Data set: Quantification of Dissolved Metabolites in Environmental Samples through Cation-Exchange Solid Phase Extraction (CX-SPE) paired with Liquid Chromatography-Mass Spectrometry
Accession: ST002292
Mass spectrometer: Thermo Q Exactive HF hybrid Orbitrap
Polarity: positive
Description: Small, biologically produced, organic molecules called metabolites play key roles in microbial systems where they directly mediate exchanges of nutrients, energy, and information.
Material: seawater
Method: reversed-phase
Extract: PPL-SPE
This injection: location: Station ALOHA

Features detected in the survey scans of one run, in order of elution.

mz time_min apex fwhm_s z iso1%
430.135 1.62 9.6e4 55 - -
251.139 1.62 7.5e4 19 - -
126.091 1.62 6.8e4 2 - -
446.166 1.62 6.7e4 60 - -
382.113 1.62 6.4e4 8 - -
257.102 1.62 6.0e4 3 - -
399.140 1.62 6.0e4 4 - -
388.160 1.63 9.7e4 74 - -
357.118 1.63 8.9e4 62 - -
385.113 1.63 8.0e4 42 - -
340.139 1.63 7.7e4 37 - -
135.080 1.63 7.6e4 24 - -
208.575 1.63 6.5e4 8 - -
149.096 1.63 6.3e4 6 - -
321.144 1.63 6.3e4 7 - -
412.160 1.63 6.0e4 3 - -
136.073 1.64 3.7e5 3 - -
196.170 1.64 1.9e5 4 - -
159.149 1.64 1.0e5 3 - -
96.081 1.64 9.3e4 3 - -
144.102 1.64 8.7e4 13 - -
404.155 1.64 8.7e4 40 - -
293.113 1.64 7.4e4 6 - -
339.108 1.64 7.3e4 54 - -
195.123 1.64 7.0e4 5 - -
145.000 1.64 6.8e4 22 - -
180.102 1.64 6.7e4 4 - -
211.096 1.64 6.0e4 18 - -
214.253 1.64 5.9e4 2 - -
321.131 1.64 3.8e5 3 - -
161.065 1.64 3.5e5 3 - -
268.118 1.64 2.0e5 3 - -
404.249 1.64 1.8e5 4 - -
365.134 1.64 9.0e4 39 - -
213.925 1.64 8.8e4 11 - -
367.128 1.64 8.7e4 3 - -
371.097 1.64 6.7e4 9 - -
186.185 1.64 6.4e4 7 - -
371.134 1.64 6.1e4 11 - -
171.138 1.64 6.1e4 6 - -
